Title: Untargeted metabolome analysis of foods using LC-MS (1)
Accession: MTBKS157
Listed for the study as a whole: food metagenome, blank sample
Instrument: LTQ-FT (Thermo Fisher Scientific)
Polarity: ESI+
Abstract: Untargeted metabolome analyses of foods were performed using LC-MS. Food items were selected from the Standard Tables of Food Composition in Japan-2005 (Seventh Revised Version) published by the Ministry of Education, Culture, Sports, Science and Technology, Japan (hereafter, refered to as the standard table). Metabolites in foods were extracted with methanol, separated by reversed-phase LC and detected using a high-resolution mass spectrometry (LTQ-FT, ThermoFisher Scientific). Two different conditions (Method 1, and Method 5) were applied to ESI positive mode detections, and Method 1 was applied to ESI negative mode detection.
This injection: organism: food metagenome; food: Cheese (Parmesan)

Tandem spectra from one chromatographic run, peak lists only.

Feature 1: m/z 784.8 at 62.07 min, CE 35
769.5; 100 / 771.0; 81 / 773.5; 73 / 643.5; 68 / 734.3; 65 / 772.5; 62 / 755.2; 59 / 774.3; 40

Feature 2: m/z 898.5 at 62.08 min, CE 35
881.3; 100 / 810.5; 85 / 834.8; 76 / 830.8; 74 / 870.0; 63 / 862.5; 43 / 837.2; 42 / 870.8; 41 / 811.5; 39 / 761.8; 39

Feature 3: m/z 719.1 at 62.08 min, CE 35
709.3; 100 / 707.4; 85 / 705.4; 43 / 708.3; 16 / 694.5; 15 / 710.3; 14 / 405.8; 10 / 701.2; 10 / 704.8; 9 / 703.3; 9 / 706.7; 8 / 696.9; 6

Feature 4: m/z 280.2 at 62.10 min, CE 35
234.1; 100 / 262.0; 91 / 132.1; 4

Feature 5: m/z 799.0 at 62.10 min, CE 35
780.9; 100 / 761.6; 62 / 745.6; 58 / 405.9; 58 / 773.8; 58 / 755.1; 54 / 778.6; 50 / 788.6; 49 / 765.2; 47 / 766.6; 46 / 783.7; 43 / 768.7; 42 / 742.5; 41

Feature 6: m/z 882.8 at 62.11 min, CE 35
810.5; 100 / 868.9; 66 / 863.1; 65 / 869.7; 60 / 811.5; 59 / 859.1; 43 / 850.2; 42 / 844.6; 35 / 406.7; 33 / 406.0; 33 / 803.9; 31 / 793.5; 26

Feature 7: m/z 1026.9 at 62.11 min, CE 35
810.6; 100 / 1006.3; 95 / 1008.5; 91 / 1002.1; 83 / 960.7; 79 / 923.6; 74 / 1001.1; 73 / 956.7; 70 / 992.4; 69 / 962.8; 59 / 1009.4; 54 / 987.0; 50 / 830.5; 43 / 985.8; 43 / 971.4; 43 / 811.7; 42 / 927.9; 41 / 835.2; 39

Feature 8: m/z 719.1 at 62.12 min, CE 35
707.4; 100 / 709.2; 78 / 705.4; 17 / 706.5; 16 / 696.4; 13 / 405.9; 11 / 550.4; 8 / 704.2; 8 / 682.2; 7 / 691.9; 6 / 673.7; 6 / 710.3; 6 / 701.8; 6

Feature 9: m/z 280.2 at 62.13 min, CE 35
234.1; 100 / 262.0; 82 / 132.0; 3

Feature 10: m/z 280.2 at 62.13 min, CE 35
263.0; 100 / 235.2; 96 / 234.3; 23 / 262.1; 18 / 132.0; 3

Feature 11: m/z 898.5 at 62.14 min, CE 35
882.9; 100 / 810.6; 93 / 874.8; 43 / 835.4; 33 / 406.1; 30 / 861.8; 28 / 848.2; 27 / 811.5; 27 / 872.3; 25 / 865.2; 24 / 843.3; 24

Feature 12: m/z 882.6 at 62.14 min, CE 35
810.6; 100 / 862.7; 41 / 770.2; 31 / 811.6; 31 / 803.4; 29 / 406.2; 25 / 866.2; 24 / 821.2; 24 / 864.0; 22 / 855.4; 21 / 860.0; 20 / 846.2; 20 / 858.9; 20 / 805.1; 18 / 848.4; 17

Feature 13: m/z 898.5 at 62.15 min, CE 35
810.6; 100 / 881.4; 70 / 874.6; 54 / 883.1; 47 / 865.0; 45 / 811.6; 41 / 780.0; 29 / 868.7; 28 / 848.2; 24 / 826.4; 22 / 859.9; 21

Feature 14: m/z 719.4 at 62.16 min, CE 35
707.5; 100 / 709.3; 58 / 705.4; 21 / 706.9; 20 / 696.1; 13 / 694.2; 11 / 406.0; 10 / 706.1; 9 / 695.0; 9 / 692.7; 8 / 704.3; 7 / 550.4; 7 / 526.6; 7 / 698.2; 6 / 683.7; 6 / 701.3; 5

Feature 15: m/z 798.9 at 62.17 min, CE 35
769.2; 100 / 785.0; 93 / 788.0; 79 / 406.1; 71 / 763.6; 64 / 745.8; 54 / 781.2; 54 / 739.4; 52 / 734.5; 50 / 760.2; 48 / 778.5; 40 / 740.1; 40

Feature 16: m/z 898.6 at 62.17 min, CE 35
868.2; 100 / 881.3; 94 / 810.6; 91 / 798.8; 55 / 864.5; 53 / 866.1; 53 / 860.6; 53 / 883.3; 49 / 803.0; 45 / 834.4; 44 / 696.2; 43

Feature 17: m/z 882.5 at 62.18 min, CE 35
810.5; 100 / 863.0; 56 / 811.6; 42 / 854.3; 31 / 855.1; 26 / 871.1; 25 / 859.0; 24 / 872.1; 23 / 805.1; 20 / 829.7; 18 / 860.2; 17

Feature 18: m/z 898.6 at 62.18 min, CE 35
810.6; 100 / 864.7; 56 / 880.9; 52 / 882.9; 49 / 811.5; 46 / 809.6; 30 / 830.8; 29 / 861.9; 29 / 835.3; 25 / 869.5; 25 / 860.0; 23 / 843.5; 23 / 881.7; 22

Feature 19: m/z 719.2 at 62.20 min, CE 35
707.5; 100 / 709.3; 95 / 706.4; 15 / 705.4; 15 / 406.0; 13 / 704.0; 11 / 701.2; 8 / 550.4; 7 / 702.7; 7 / 685.8; 7 / 710.2; 7 / 692.6; 6 / 658.9; 6 / 643.6; 5

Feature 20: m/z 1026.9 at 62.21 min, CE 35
1008.9; 100 / 1006.3; 44 / 810.6; 44 / 914.6; 39 / 961.0; 37 / 1002.2; 36 / 960.0; 33 / 1001.2; 32 / 1003.5; 28 / 985.2; 26 / 990.0; 25 / 962.7; 21 / 1011.8; 21 / 968.0; 20 / 923.5; 19 / 949.1; 19 / 945.5; 18 / 975.7; 17

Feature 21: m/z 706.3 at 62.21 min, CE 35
694.9; 100 / 696.2; 21 / 692.9; 15 / 692.1; 15 / 405.9; 13 / 689.3; 9 / 550.1; 8 / 688.5; 8 / 652.4; 8 / 682.4; 7

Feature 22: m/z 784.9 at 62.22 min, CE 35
769.0; 100 / 745.4; 72 / 770.8; 63 / 772.4; 53 / 773.9; 51 / 406.0; 44 / 713.5; 38 / 763.6; 37 / 760.6; 33 / 765.6; 32

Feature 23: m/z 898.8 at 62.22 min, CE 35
810.5; 100 / 882.9; 86 / 881.4; 84 / 864.6; 77 / 811.6; 66 / 835.1; 35 / 830.8; 34 / 809.3; 27 / 869.7; 27

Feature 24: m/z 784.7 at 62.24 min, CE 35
771.1; 100 / 762.2; 97 / 770.5; 95 / 736.4; 82 / 772.2; 75 / 643.7; 67 / 755.5; 67 / 769.3; 65 / 748.3; 63 / 774.7; 56

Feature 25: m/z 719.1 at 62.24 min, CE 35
707.2; 100 / 709.3; 83 / 710.1; 13 / 705.3; 12 / 704.2; 11 / 683.8; 11 / 405.9; 9 / 628.2; 8 / 693.2; 8 / 690.6; 7 / 698.5; 7 / 610.1; 7 / 692.5; 7 / 703.2; 6 / 708.0; 6 / 653.7; 6 / 696.1; 6 / 531.0; 6

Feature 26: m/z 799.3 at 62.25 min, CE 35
779.2; 100 / 785.1; 99 / 406.0; 64 / 787.0; 62 / 781.5; 60 / 778.1; 57 / 667.7; 35 / 742.7; 35 / 752.5; 34 / 740.4; 33 / 759.6; 32

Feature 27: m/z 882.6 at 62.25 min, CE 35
810.6; 100 / 865.6; 42 / 811.6; 41 / 850.1; 39 / 864.4; 39 / 863.0; 32 / 869.6; 29

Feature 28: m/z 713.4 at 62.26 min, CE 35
596.3; 100 / 441.3; 23 / 695.4; 15 / 483.2; 13 / 324.2; 3 / 697.5; 2 / 702.7; 2

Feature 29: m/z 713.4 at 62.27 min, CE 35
596.2; 100 / 441.3; 29 / 695.3; 21 / 483.2; 19 / 568.1; 2

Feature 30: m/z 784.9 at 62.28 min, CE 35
770.8; 100 / 773.8; 73 / 769.2; 48 / 771.8; 33 / 734.5; 23 / 763.3; 23

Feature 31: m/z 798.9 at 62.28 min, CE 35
781.3; 100 / 785.1; 56 / 550.6; 52 / 788.3; 48 / 739.4; 46 / 701.5; 46 / 777.0; 43

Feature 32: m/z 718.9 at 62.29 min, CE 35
707.4; 100 / 709.3; 99 / 705.3; 26 / 696.4; 11 / 405.9; 11 / 704.1; 9 / 694.0; 9 / 706.2; 6 / 683.7; 5 / 673.2; 5 / 550.5; 5 / 702.9; 5 / 692.7; 5

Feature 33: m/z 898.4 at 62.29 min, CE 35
810.7; 100 / 881.3; 84 / 883.2; 49 / 864.9; 49 / 830.9; 39 / 869.4; 31 / 811.7; 28 / 861.1; 27 / 860.3; 25 / 834.9; 25 / 880.4; 25 / 884.7; 23 / 836.2; 22 / 863.7; 22

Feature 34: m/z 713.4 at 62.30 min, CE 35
596.2; 100 / 441.4; 28 / 695.4; 15 / 483.2; 13 / 694.7; 4 / 568.2; 3 / 370.2; 2

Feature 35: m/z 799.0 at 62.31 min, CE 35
771.3; 100 / 781.6; 96 / 785.7; 82 / 783.5; 79 / 784.9; 75 / 406.0; 74 / 779.4; 72 / 760.4; 66 / 742.7; 60 / 778.3; 58 / 765.2; 54 / 701.8; 52 / 788.0; 52

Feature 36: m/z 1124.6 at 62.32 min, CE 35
1063.0; 100 / 925.6; 37 / 1018.6; 32 / 1102.3; 30 / 1013.1; 28 / 1105.9; 27 / 1090.8; 26 / 913.6; 20 / 919.4; 19 / 1103.8; 19 / 1105.0; 18 / 1060.3; 18 / 779.0; 17 / 947.8; 17 / 897.6; 17 / 1068.0; 16 / 564.5; 15 / 821.8; 13

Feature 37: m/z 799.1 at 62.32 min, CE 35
785.1; 100 / 779.4; 79 / 788.3; 77 / 764.4; 56 / 771.4; 53 / 769.2; 43 / 783.8; 42 / 770.7; 41 / 405.8; 41

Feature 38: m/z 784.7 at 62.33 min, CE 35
770.8; 100 / 773.5; 55 / 405.9; 52 / 766.0; 46 / 761.8; 45 / 734.5; 38 / 775.7; 35 / 713.5; 34 / 755.4; 33 / 768.5; 31 / 765.4; 30

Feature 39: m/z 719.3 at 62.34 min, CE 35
707.3; 100 / 709.2; 92 / 705.4; 39 / 708.1; 28 / 406.1; 14 / 673.7; 10 / 701.8; 9 / 704.2; 9 / 696.4; 8 / 678.6; 8 / 522.4; 8 / 668.7; 7

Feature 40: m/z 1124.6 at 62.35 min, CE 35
1080.9; 100 / 1097.5; 67 / 1063.0; 48 / 1072.2; 32 / 1037.1; 30 / 925.8; 28 / 1039.3; 27 / 1078.3; 20 / 955.2; 18 / 1099.4; 17 / 1079.7; 17 / 880.6; 14 / 953.9; 14 / 1111.0; 14 / 1011.9; 13 / 610.8; 12 / 901.6; 11 / 555.1; 11

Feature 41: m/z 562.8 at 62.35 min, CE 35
390.2; 100 / 480.2; 61 / 319.0; 23 / 545.3; 16 / 166.1; 11 / 453.3; 11 / 474.9; 10 / 542.8; 10 / 491.3; 8 / 220.0; 7 / 530.1; 6 / 447.8; 6 / 486.8; 5 / 415.1; 4 / 408.3; 4 / 471.2; 4 / 543.6; 4 / 503.1; 4

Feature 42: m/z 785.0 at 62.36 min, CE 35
767.2; 100 / 769.0; 73 / 745.3; 69 / 774.8; 61 / 713.6; 59 / 765.5; 57 / 763.6; 55 / 770.2; 55 / 743.0; 43 / 771.1; 43 / 406.1; 39 / 755.6; 38

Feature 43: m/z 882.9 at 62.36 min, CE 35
810.5; 100 / 811.6; 49 / 857.2; 33 / 865.2; 29 / 867.3; 26 / 841.8; 25 / 843.6; 24 / 863.3; 24 / 803.3; 23 / 804.8; 22 / 830.0; 21 / 869.2; 19 / 851.0; 17 / 760.2; 17 / 742.2; 16 / 855.6; 15 / 864.3; 15 / 406.1; 15

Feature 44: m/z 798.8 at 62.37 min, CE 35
778.9; 100 / 769.1; 79 / 739.3; 77 / 785.1; 73 / 406.0; 65 / 771.2; 61 / 788.5; 53 / 713.3; 44 / 770.3; 38

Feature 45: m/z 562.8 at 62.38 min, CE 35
390.2; 100 / 480.2; 90 / 319.1; 21 / 471.4; 17 / 475.0; 10 / 501.9; 10 / 524.5; 7 / 166.1; 7 / 517.6; 7 / 453.2; 7 / 481.9; 7 / 491.3; 6 / 487.8; 6 / 544.3; 5 / 265.2; 5 / 477.9; 4 / 545.0; 4 / 458.6; 4

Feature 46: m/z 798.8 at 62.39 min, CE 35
781.6; 100 / 779.2; 99 / 769.1; 80 / 783.8; 64 / 789.0; 57 / 746.0; 50 / 784.7; 47 / 789.9; 40

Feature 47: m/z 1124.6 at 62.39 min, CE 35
1063.0; 100 / 980.3; 20 / 891.6; 15 / 1012.8; 14 / 996.0; 13 / 875.4; 13 / 930.4; 12 / 1093.0; 11 / 900.6; 11 / 1095.8; 10 / 735.2; 10 / 1086.8; 10 / 899.9; 9 / 775.9; 9 / 938.1; 8 / 1059.8; 7 / 1019.1; 7 / 927.8; 7

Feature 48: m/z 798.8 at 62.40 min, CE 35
781.5; 100 / 783.6; 96 / 771.4; 95 / 788.2; 84 / 785.0; 76 / 713.6; 66 / 786.3; 60 / 782.6; 59 / 405.8; 55 / 779.4; 45 / 778.4; 40

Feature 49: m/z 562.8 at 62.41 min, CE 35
480.2; 100 / 390.2; 64 / 319.2; 32 / 166.2; 18 / 544.3; 13 / 492.8; 12 / 453.3; 9 / 480.9; 8 / 219.9; 8 / 447.3; 6 / 415.3; 6 / 471.5; 6 / 482.2; 6 / 491.2; 6 / 522.3; 6 / 449.6; 4 / 416.7; 3 / 524.2; 3

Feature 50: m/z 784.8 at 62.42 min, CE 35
770.4; 100 / 766.9; 80 / 738.9; 77 / 755.5; 73 / 720.6; 60 / 772.3; 49 / 765.5; 46 / 757.7; 45 / 773.8; 40

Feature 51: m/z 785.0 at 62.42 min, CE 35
767.5; 100 / 739.2; 79 / 755.2; 65 / 734.3; 59 / 768.8; 59 / 405.8; 59 / 697.1; 57 / 745.1; 56 / 765.6; 53 / 713.6; 52 / 775.8; 44 / 772.6; 43

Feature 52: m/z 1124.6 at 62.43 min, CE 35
1092.5; 100 / 827.6; 36 / 1086.8; 28 / 1063.1; 26 / 1061.5; 25 / 828.4; 23 / 539.6; 22 / 795.8; 18 / 1051.5; 17 / 1107.6; 17 / 491.5; 13 / 1081.7; 13 / 1026.7; 13 / 683.6; 13 / 686.6; 13 / 912.1; 12 / 1075.5; 12 / 715.5; 11

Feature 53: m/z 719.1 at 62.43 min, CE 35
707.3; 100 / 709.3; 77 / 706.0; 39 / 705.0; 20 / 708.1; 19 / 405.7; 12 / 695.0; 11 / 703.7; 11 / 550.5; 9 / 696.0; 9 / 710.1; 9 / 702.4; 8 / 696.9; 7 / 668.3; 7

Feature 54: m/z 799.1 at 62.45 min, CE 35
771.0; 100 / 783.7; 87 / 781.6; 84 / 779.2; 76 / 769.8; 73 / 788.5; 66 / 755.7; 64 / 786.9; 61 / 405.8; 61 / 739.2; 60 / 759.9; 58 / 777.2; 55

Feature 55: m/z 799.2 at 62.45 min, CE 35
785.1; 100 / 781.5; 88 / 783.5; 88 / 774.8; 67 / 778.8; 54 / 770.1; 51 / 405.9; 49 / 759.9; 48 / 780.8; 46 / 788.2; 44

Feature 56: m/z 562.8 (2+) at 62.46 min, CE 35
959.2; 100 / 735.4; 43 / 806.4; 38 / 480.4; 32 / 390.1; 22 / 960.4; 19 / 807.5; 10 / 319.1; 9 / 860.4; 7 / 736.6; 6 / 634.2; 6 / 453.2; 6 / 491.4; 5 / 554.7; 5 / 166.1; 4 / 570.4; 4 / 471.2; 4 / 641.5; 4

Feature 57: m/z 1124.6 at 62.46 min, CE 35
1078.3; 100 / 1046.3; 78 / 1072.2; 76 / 929.4; 40 / 901.7; 36 / 880.7; 33 / 701.1; 31 / 1026.3; 30 / 827.6; 29 / 828.3; 21 / 491.1; 21 / 735.9; 15 / 1099.0; 15 / 986.2; 12 / 1102.3; 11 / 599.3; 8 / 653.7; 6 / 931.1; 6

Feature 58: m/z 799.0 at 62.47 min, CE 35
785.2; 100 / 779.6; 87 / 781.4; 78 / 406.0; 69 / 769.8; 65 / 783.2; 47

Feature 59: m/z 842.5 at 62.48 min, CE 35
473.4; 100 / 799.1; 29 / 768.5; 23 / 698.9; 20 / 739.6; 17 / 719.4; 15 / 832.9; 12 / 714.5; 11 / 828.2; 10 / 825.4; 10 / 816.9; 10 / 824.5; 10 / 833.7; 9 / 376.2; 6 / 572.6; 5 / 671.3; 5 / 819.4; 4 / 497.8; 4

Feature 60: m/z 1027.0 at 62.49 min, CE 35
914.6; 100 / 1008.8; 36 / 1006.4; 20 / 960.6; 17 / 1002.0; 15 / 985.3; 14 / 810.5; 12 / 945.6; 12 / 868.6; 10 / 1001.1; 10 / 992.4; 10 / 981.6; 9 / 993.3; 8 / 1010.4; 8 / 978.6; 8 / 923.6; 8 / 1002.9; 7 / 989.4; 7

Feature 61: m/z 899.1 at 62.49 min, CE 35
810.4; 100 / 811.6; 54 / 881.2; 52 / 803.8; 40 / 835.4; 36 / 887.5; 33 / 848.7; 30 / 864.7; 29 / 883.3; 27 / 859.7; 26 / 793.6; 25 / 861.0; 23 / 680.2; 23 / 667.8; 23 / 863.8; 22

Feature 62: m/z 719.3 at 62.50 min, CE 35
707.4; 100 / 709.4; 73 / 705.2; 30 / 708.7; 20 / 693.0; 15 / 694.1; 15 / 406.0; 13 / 676.0; 10 / 706.1; 8 / 550.5; 8 / 696.1; 7 / 710.2; 7 / 697.9; 6

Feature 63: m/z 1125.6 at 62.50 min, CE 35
1006.7; 100 / 1102.1; 96 / 995.3; 87 / 1084.7; 86 / 1058.1; 64 / 880.7; 63 / 784.7; 63 / 917.0; 59 / 599.4; 53 / 855.3; 51 / 1086.2; 50 / 827.4; 39 / 583.8; 34 / 706.8; 31 / 644.6; 29 / 937.4; 29 / 1062.2; 27 / 828.2; 27

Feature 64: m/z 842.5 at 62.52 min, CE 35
809.3; 100 / 806.9; 67 / 584.6; 50 / 717.5; 37 / 824.5; 34 / 747.9; 29 / 714.8; 22 / 816.7; 19 / 473.4; 16 / 810.6; 15 / 597.8; 15 / 795.7; 14 / 682.6; 12 / 794.4; 12 / 826.6; 11 / 360.5; 11 / 599.2; 9 / 811.5; 8

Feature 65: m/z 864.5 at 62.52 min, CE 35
751.5; 100 / 705.5; 8 / 752.5; 6 / 604.5; 4 / 495.4; 4 / 733.4; 4 / 594.5; 3

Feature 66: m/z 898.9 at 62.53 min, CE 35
810.6; 100 / 869.5; 54 / 881.1; 54 / 882.9; 51 / 865.0; 50 / 835.0; 50 / 864.3; 48 / 811.6; 40 / 870.5; 29 / 874.2; 28 / 887.8; 27

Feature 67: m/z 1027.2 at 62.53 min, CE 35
914.5; 100 / 1008.8; 58 / 1006.2; 27 / 1006.8; 26 / 1001.8; 26 / 1009.6; 25 / 1001.0; 24 / 810.4; 22 / 868.7; 22 / 982.2; 20 / 1011.8; 19 / 985.5; 19 / 739.1; 18 / 932.5; 18 / 962.6; 16 / 942.4; 16 / 978.6; 13

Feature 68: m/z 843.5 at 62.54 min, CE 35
473.4; 100 / 750.6; 67 / 824.0; 61 / 830.1; 52 / 826.4; 49 / 831.2; 37 / 474.3; 37 / 825.3; 35 / 573.2; 35 / 795.1; 29 / 827.3; 26 / 711.3; 26 / 760.6; 23 / 505.2; 22 / 572.3; 20 / 813.9; 19 / 525.6; 18 / 747.8; 18

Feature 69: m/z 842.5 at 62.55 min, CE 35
714.5; 100 / 800.5; 57 / 643.9; 39 / 824.7; 38 / 820.1; 34 / 810.3; 29 / 513.7; 27 / 462.6; 27 / 529.2; 23 / 730.9; 22 / 797.5; 21 / 473.5; 17 / 831.2; 14 / 796.1; 11 / 806.0; 11 / 661.2; 6 / 752.6; 6 / 523.6; 5

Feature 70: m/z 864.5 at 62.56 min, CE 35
751.5; 100 / 705.5; 9 / 752.6; 8 / 495.3; 4 / 604.4; 4 / 594.5; 3 / 733.5; 3

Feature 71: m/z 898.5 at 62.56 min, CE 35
810.6; 100 / 864.7; 57 / 811.5; 32 / 881.0; 26 / 770.0; 26 / 834.9; 25 / 878.6; 23 / 862.0; 21 / 883.0; 21 / 869.5; 19 / 857.9; 18

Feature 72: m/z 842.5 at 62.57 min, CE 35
775.9; 100 / 799.2; 73 / 827.1; 71 / 815.9; 49 / 823.7; 43 / 714.3; 32 / 825.2; 31 / 828.0; 30 / 729.6; 21 / 747.5; 21 / 714.9; 18 / 772.6; 17 / 805.2; 17 / 559.3; 15 / 801.1; 13 / 542.7; 10 / 814.6; 10 / 353.9; 10

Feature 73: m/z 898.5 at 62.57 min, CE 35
810.6; 100 / 864.6; 84 / 882.8; 75 / 881.3; 60 / 811.6; 43 / 869.4; 40 / 880.6; 35 / 805.2; 34 / 878.4; 34 / 862.1; 31 / 835.3; 28 / 886.7; 26 / 875.5; 25 / 836.6; 23 / 845.6; 22

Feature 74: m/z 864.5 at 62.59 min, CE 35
751.5; 100 / 705.6; 7 / 752.6; 7 / 604.4; 4 / 495.4; 4 / 594.4; 3
